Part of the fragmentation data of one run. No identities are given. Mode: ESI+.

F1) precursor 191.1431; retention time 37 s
56.9655[0.55],67.0549[0.48],79.0548[0.64],81.0340[0.57],81.0704[0.69],84.0812[0.80],91.0547[0.77],93.0703[0.40],95.0859[0.43],105.0702[0.62],117.0699[0.40],119.0857[0.45],128.9508[1.00],131.0854[0.58],136.9312[0.58],146.0600[0.62],154.9416[0.65],167.9983[0.44],168.9574[0.43],186.0096[0.61],186.9678[0.62],191.1430[0.53]

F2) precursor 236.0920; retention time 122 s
55.9351[0.37],57.0707[0.43],67.0549[0.58],69.0705[0.38],70.0657[0.53],79.0548[0.40],81.0704[0.56],91.0546[0.50],93.0703[0.43],95.0494[0.45],95.0859[0.54],104.0711[0.42],107.0494[0.64],119.0492[0.42],121.0650[0.67],123.0442[0.68],170.9137[0.44],190.0862[0.42],190.1223[0.36],193.9303[0.67],213.9218[0.47],236.0916[1.00]

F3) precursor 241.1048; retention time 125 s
55.0550[0.17],56.9655[0.17],57.0707[0.17],67.0549[0.27],69.0706[0.24],70.0657[0.25],79.0548[0.23],81.0340[0.27],81.0704[0.30],84.0813[0.35],84.9603[0.21],86.0970[0.21],89.0602[0.22],91.0546[0.17],93.0704[0.19],95.0495[0.16],95.0860[0.23],105.0703[0.17],139.0728[0.16],194.9439[0.17],239.0891[0.22],241.1045[1.00]

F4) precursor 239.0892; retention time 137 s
55.0186[0.03],56.9655[0.03],67.0549[0.06],71.0498[0.04],79.0548[0.07],81.0341[0.05],81.0704[0.07],86.0968[0.04],91.0546[0.06],93.0703[0.05],95.0496[0.06],95.0860[0.03],97.0653[0.03],105.0702[0.05],107.0496[0.03],109.0650[0.04],120.0808[0.04],131.0856[0.03],136.0867[0.06],182.0921[0.04],192.1493[0.06],239.0886[1.00]

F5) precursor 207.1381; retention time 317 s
56.0503[0.62],67.0549[0.83],79.0548[0.79],81.0452[0.62],81.0705[0.93],83.0609[0.60],91.0546[0.79],93.0704[0.85],95.0496[0.59],95.0608[0.76],95.0860[0.67],97.0763[0.52],105.0703[0.60],107.0856[0.60],119.0854[0.54],122.0716[0.68],124.0869[0.70],137.0822[1.00],148.0864[0.47],163.0976[0.58],165.1136[0.82],207.1411[0.57]

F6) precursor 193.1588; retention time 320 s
56.0503[0.46],67.0549[0.74],79.0548[0.79],81.0704[1.00],91.0547[0.79],93.0704[0.76],95.0860[0.62],105.0702[0.63],107.0859[0.46],109.0650[0.62],109.0762[0.64],110.0717[0.92],112.0874[0.50],119.0858[0.49],124.0872[0.45],133.1012[0.45],135.1169[0.43],136.0871[0.73],149.0822[0.49],150.1024[0.56],151.0977[0.83],193.1596[0.56]

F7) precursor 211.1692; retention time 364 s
55.0550[0.56],57.0705[0.52],67.0549[0.89],69.0705[0.61],79.0548[0.58],81.0704[0.86],83.0862[0.49],84.9601[0.44],88.0762[0.81],88.9530[0.70],91.0547[0.68],93.0702[0.56],95.0859[1.00],97.0651[0.50],107.0855[0.46],109.1014[0.45],113.9639[0.69],128.9509[0.42],129.9346[0.75],147.9448[0.56],147.9693[0.75],170.9851[0.70]

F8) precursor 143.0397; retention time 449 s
55.9352[0.05],56.9430[0.81],72.9377[0.51],74.9534[0.08],84.9602[0.15],88.9326[0.05],90.9482[0.13],97.9692[0.12],113.9639[1.00],118.9428[0.08],120.0237[0.05],122.0193[0.13],130.9667[0.05],131.9744[0.09]

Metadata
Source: Mus musculus
Instrument: Q Exactive
Study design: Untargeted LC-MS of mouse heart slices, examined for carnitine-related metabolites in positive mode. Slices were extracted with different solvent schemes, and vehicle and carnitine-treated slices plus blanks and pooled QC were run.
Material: heart slices
Method: C8 column, positive mode, Q Exactive
Data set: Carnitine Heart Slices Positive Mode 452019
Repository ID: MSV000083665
